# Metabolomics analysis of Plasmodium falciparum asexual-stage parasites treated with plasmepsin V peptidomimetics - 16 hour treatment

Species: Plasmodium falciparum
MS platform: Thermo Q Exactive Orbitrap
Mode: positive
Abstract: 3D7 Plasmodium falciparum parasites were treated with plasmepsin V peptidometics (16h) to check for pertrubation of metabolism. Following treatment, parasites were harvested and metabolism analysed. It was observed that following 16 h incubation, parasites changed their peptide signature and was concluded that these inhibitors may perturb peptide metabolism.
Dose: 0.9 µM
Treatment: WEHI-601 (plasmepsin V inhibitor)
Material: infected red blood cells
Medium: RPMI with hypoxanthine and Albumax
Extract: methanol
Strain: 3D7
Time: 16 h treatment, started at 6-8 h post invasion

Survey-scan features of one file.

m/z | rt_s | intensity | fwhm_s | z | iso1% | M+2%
390.717 | 951 | 3.4e4 | 9 | - | - | -
714.622 | 952 | 1.0e5 | 12 | - | - | -
450.719 | 952 | 4.6e4 | 12 | - | - | -
763.606 | 952 | 3.5e4 | 7 | - | - | -
652.629 | 952 | 3.4e4 | 7 | - | - | -
306.774 | 953 | 1.1e5 | 39 | - | - | -
712.631 | 953 | 8.6e4 | 8 | 1 | 39 | -
614.669 | 953 | 7.2e4 | 4 | - | - | -
850.546 | 953 | 5.2e4 | 8 | 1 | 63 | 80
950.503 | 953 | 4.6e4 | 7 | - | - | -
650.634 | 953 | 4.2e4 | 9 | - | - | -
252.805 | 954 | 1.2e5 | 27 | - | - | -
350.763 | 954 | 1.0e5 | 40 | - | - | -
612.674 | 954 | 6.5e4 | 11 | - | - | -
988.466 | 954 | 3.7e4 | 6 | - | - | -
700.616 | 954 | 3.3e4 | 4 | - | - | -
412.763 | 955 | 9.6e4 | 40 | - | - | -
342.265 | 955 | 5.1e4 | 7 | - | - | -
314.806 | 955 | 4.7e4 | 24 | - | - | -
924.486 | 955 | 4.5e4 | 8 | - | - | -
886.520 | 955 | 4.1e4 | 9 | - | - | -
308.772 | 956 | 4.7e4 | 21 | - | - | -
340.341 | 956 | 3.7e4 | 4 | - | - | -
928.471 | 956 | 3.5e4 | 10 | - | - | -
243.980 | 957 | 1.8e5 | 79 | - | - | -
722.586 | 957 | 4.5e4 | 15 | - | - | -
526.372 | 957 | 3.3e4 | 8 | - | - | -
448.739 | 958 | 7.0e4 | 24 | - | - | -
860.506 | 958 | 5.1e4 | 7 | - | - | -
268.818 | 958 | 4.5e4 | 11 | - | - | -
327.008 | 958 | 4.4e4 | 29 | - | - | -
621.646 | 958 | 4.2e4 | 6 | - | - | -
319.072 | 958 | 3.8e4 | 12 | - | - | -
348.784 | 959 | 2.6e5 | 15 | - | - | -
214.850 | 959 | 2.5e5 | 18 | - | - | -
484.717 | 959 | 1.7e5 | 13 | - | - | -
312.808 | 959 | 1.5e5 | 29 | - | - | -
198.923 | 959 | 1.1e5 | 89 | - | - | -
932.460 | 959 | 6.4e4 | 9 | - | - | -
227.152 | 959 | 5.0e4 | 32 | - | - | -
894.495 | 959 | 4.9e4 | 7 | - | - | -
758.571 | 959 | 4.7e4 | 5 | - | - | -
302.899 | 959 | 4.6e4 | 19 | - | - | -
486.717 | 959 | 3.8e4 | 4 | - | - | -
98.984 | 959 | 3.6e4 | 6 | - | - | -
690.598 | 959 | 3.6e4 | 10 | - | - | -
795.533 | 959 | 3.4e4 | 6 | - | - | -
176.893 | 960 | 2.2e5 | 15 | - | - | -
446.761 | 960 | 2.2e5 | 11 | - | - | -
582.694 | 960 | 1.0e5 | 12 | - | - | -
272.873 | 960 | 9.8e4 | 9 | - | - | -
544.739 | 960 | 9.0e4 | 9 | - | - | -
622.629 | 960 | 6.8e4 | 13 | - | - | -
680.669 | 960 | 5.5e4 | 7 | - | - | -
624.621 | 960 | 5.4e4 | 14 | - | - | -
892.505 | 960 | 5.0e4 | 10 | - | - | -
199.169 | 960 | 4.9e4 | 16 | - | - | -
448.762 | 960 | 4.9e4 | 7 | - | - | -
796.527 | 960 | 4.8e4 | 7 | - | - | -
930.465 | 960 | 4.3e4 | 9 | - | - | -
640.623 | 960 | 4.1e4 | 10 | - | - | -
584.677 | 960 | 4.1e4 | 10 | - | - | -
523.668 | 960 | 3.4e4 | 12 | - | - | -
290.004 | 960 | 3.2e4 | 6 | - | - | -
312.827 | 961 | 1.0e5 | 11 | - | - | -
408.805 | 961 | 5.9e4 | 11 | - | - | -
388.739 | 961 | 4.9e4 | 13 | - | - | -
658.604 | 961 | 4.9e4 | 10 | - | - | -
524.669 | 961 | 4.8e4 | 9 | - | - | -
506.782 | 961 | 4.6e4 | 8 | - | - | -
636.631 | 961 | 3.5e4 | 9 | - | - | -
386.739 | 962 | 1.5e5 | 18 | - | - | -
620.648 | 962 | 9.2e4 | 11 | - | - | -
350.782 | 962 | 8.1e4 | 14 | - | - | -
718.623 | 962 | 5.1e4 | 8 | - | - | -
486.695 | 962 | 4.2e4 | 12 | - | - | -
591.635 | 962 | 4.0e4 | 6 | - | - | -
227.213 | 962 | 3.8e4 | 9 | - | - | -
856.533 | 962 | 3.5e4 | 10 | - | - | -
756.578 | 963 | 5.7e4 | 11 | - | - | -
858.517 | 963 | 5.3e4 | 11 | - | - | -
824.534 | 963 | 5.1e4 | 16 | - | - | -
424.696 | 963 | 5.1e4 | 15 | - | - | -
724.575 | 963 | 4.2e4 | 14 | - | - | -
820.556 | 963 | 4.0e4 | 9 | - | - | -
692.587 | 963 | 3.3e4 | 9 | - | - | -
560.628 | 963 | 3.2e4 | 7 | - | - | -
794.536 | 963 | 5.6e4 | 9 | - | - | -
340.203 | 963 | 4.7e4 | 16 | - | - | -
760.545 | 963 | 4.6e4 | 6 | - | - | -
896.480 | 963 | 4.3e4 | 7 | - | - | -
650.640 | 963 | 4.1e4 | 7 | - | - | -
698.543 | 963 | 3.3e4 | 24 | - | - | -
590.639 | 963 | 3.2e4 | 5 | - | - | -
488.693 | 963 | 3.2e4 | 5 | - | - | -
586.652 | 964 | 9.2e4 | 17 | - | - | -
522.672 | 964 | 8.7e4 | 13 | - | - | -
826.526 | 964 | 4.3e4 | 5 | - | - | -
862.494 | 964 | 3.9e4 | 5 | - | - | -
618.644 | 964 | 3.7e4 | 12 | - | - | -
686.609 | 965 | 8.0e4 | 20 | 1 | 46 | -
822.544 | 965 | 6.0e4 | 15 | - | - | -
588.648 | 965 | 5.0e4 | 8 | - | - | -
548.697 | 965 | 4.9e4 | 15 | - | - | -
447.067 | 965 | 4.7e4 | 8 | - | - | -
754.573 | 965 | 3.9e4 | 4 | - | - | -
326.280 | 965 | 3.9e4 | 9 | - | - | -
414.763 | 965 | 3.4e4 | 12 | - | - | -
222.112 | 966 | 5.1e4 | 6 | - | - | -
786.566 | 967 | 7.8e4 | 30 | 1 | 39 | 76
340.179 | 967 | 5.9e4 | 9 | - | - | -
352.762 | 967 | 4.5e4 | 37 | - | - | -
986.475 | 968 | 4.1e4 | 12 | - | - | -
390.717 | 968 | 4.1e4 | 16 | - | - | -
299.712 | 968 | 3.2e4 | 14 | - | - | -
688.604 | 969 | 5.2e4 | 28 | - | - | -
737.586 | 969 | 4.6e4 | 9 | - | - | -
637.627 | 969 | 3.5e4 | 9 | - | - | -
919.509 | 971 | 3.9e4 | 7 | - | - | -
700.616 | 971 | 3.8e4 | 15 | - | - | -
784.582 | 971 | 3.7e4 | 26 | - | - | -
340.293 | 971 | 3.7e4 | 16 | - | - | -
540.742 | 971 | 3.4e4 | 21 | - | - | -
388.718 | 972 | 7.1e4 | 40 | - | - | -
329.004 | 972 | 5.9e4 | 33 | - | - | -
273.037 | 972 | 5.7e4 | 12 | - | - | -
140.917 | 973 | 3.5e4 | 6 | - | - | -
251.164 | 974 | 7.2e4 | 9 | - | - | -
914.536 | 974 | 5.2e4 | 13 | - | - | -
302.565 | 974 | 5.1e4 | 12 | - | - | -
613.671 | 974 | 3.9e4 | 14 | - | - | -
290.004 | 974 | 3.3e4 | 12 | - | - | -
750.593 | 975 | 7.0e4 | 30 | - | - | -
151.032 | 975 | 4.9e4 | 6 | - | - | -
177.091 | 975 | 4.6e4 | 19 | - | - | -
290.145 | 975 | 4.2e4 | 10 | - | - | -
130.966 | 975 | 3.6e4 | 13 | - | - | -
462.850 | 975 | 3.5e4 | 10 | - | - | -
950.503 | 975 | 3.4e4 | 32 | - | - | -
340.829 | 976 | 6.9e4 | 31 | - | - | -
650.634 | 976 | 6.6e4 | 43 | - | - | -
748.607 | 976 | 4.3e4 | 25 | - | - | -
600.662 | 976 | 4.0e4 | 11 | - | - | -
768.579 | 976 | 3.5e4 | 4 | - | - | -
816.577 | 977 | 4.9e4 | 16 | - | - | -
888.512 | 978 | 5.0e4 | 14 | - | - | -
752.587 | 978 | 3.8e4 | 8 | - | - | -
988.469 | 978 | 3.7e4 | 7 | - | - | -
751.590 | 978 | 3.3e4 | 16 | - | - | -
718.600 | 978 | 3.3e4 | 10 | - | - | -
812.588 | 979 | 8.6e4 | 44 | 1 | 50 | 105
612.675 | 979 | 7.7e4 | 45 | - | - | -
378.785 | 979 | 7.5e4 | 50 | - | - | -
1013.492 | 979 | 3.9e4 | 9 | - | - | -
764.602 | 979 | 3.7e4 | 12 | - | - | -
265.886 | 979 | 3.6e4 | 7 | - | - | -
952.496 | 979 | 3.5e4 | 9 | - | - | -
595.685 | 979 | 3.4e4 | 16 | - | - | -
453.409 | 980 | 5.6e4 | 9 | - | - | -
852.540 | 981 | 5.0e4 | 32 | - | - | -
663.651 | 981 | 4.9e4 | 4 | - | - | -
912.541 | 981 | 4.8e4 | 25 | - | - | -
701.611 | 981 | 3.6e4 | 12 | - | - | -
783.582 | 981 | 3.5e4 | 7 | - | - | -
712.632 | 983 | 9.5e4 | 46 | 1 | 48 | -
850.546 | 983 | 6.4e4 | 36 | - | - | -
550.677 | 983 | 5.9e4 | 21 | - | - | -
695.642 | 983 | 5.0e4 | 9 | - | - | -
845.576 | 983 | 3.4e4 | 16 | - | - | -
309.058 | 984 | 1.5e5 | 15 | - | - | -
512.720 | 984 | 6.8e4 | 33 | - | - | -
340.315 | 984 | 5.0e4 | 35 | - | - | -
716.621 | 984 | 3.2e4 | 10 | - | - | -
848.564 | 984 | 3.2e4 | 6 | - | - | -
476.743 | 985 | 1.0e5 | 45 | - | - | -
778.609 | 985 | 4.4e4 | 8 | - | - | -
652.629 | 985 | 3.9e4 | 10 | - | - | -
727.634 | 985 | 3.3e4 | 12 | - | - | -
678.654 | 986 | 5.2e4 | 27 | - | - | -
1014.486 | 986 | 4.0e4 | 5 | - | - | -
763.604 | 986 | 4.0e4 | 23 | - | - | -
826.594 | 986 | 3.6e4 | 9 | - | - | -
682.629 | 986 | 3.5e4 | 17 | - | - | -
478.741 | 987 | 4.4e4 | 33 | - | - | -
876.568 | 988 | 4.3e4 | 28 | - | - | -
796.598 | 988 | 4.0e4 | 8 | - | - | -
632.649 | 988 | 3.9e4 | 13 | - | - | -
493.299 | 988 | 3.8e4 | 10 | - | - | -
726.636 | 988 | 3.2e4 | 12 | - | - | -
576.700 | 989 | 7.0e4 | 35 | - | - | -
538.744 | 989 | 6.8e4 | 50 | - | - | -
916.532 | 989 | 4.2e4 | 8 | - | - | -
815.576 | 989 | 3.5e4 | 13 | - | - | -
594.687 | 989 | 3.2e4 | 28 | - | - | -
714.626 | 990 | 7.7e4 | 46 | - | - | -
776.613 | 990 | 6.7e4 | 45 | - | - | -
205.082 | 990 | 3.5e4 | 6 | - | - | -
430.627 | 991 | 6.4e4 | 14 | - | - | -
578.698 | 991 | 3.9e4 | 10 | - | - | -
452.359 | 991 | 3.5e4 | 11 | - | - | -
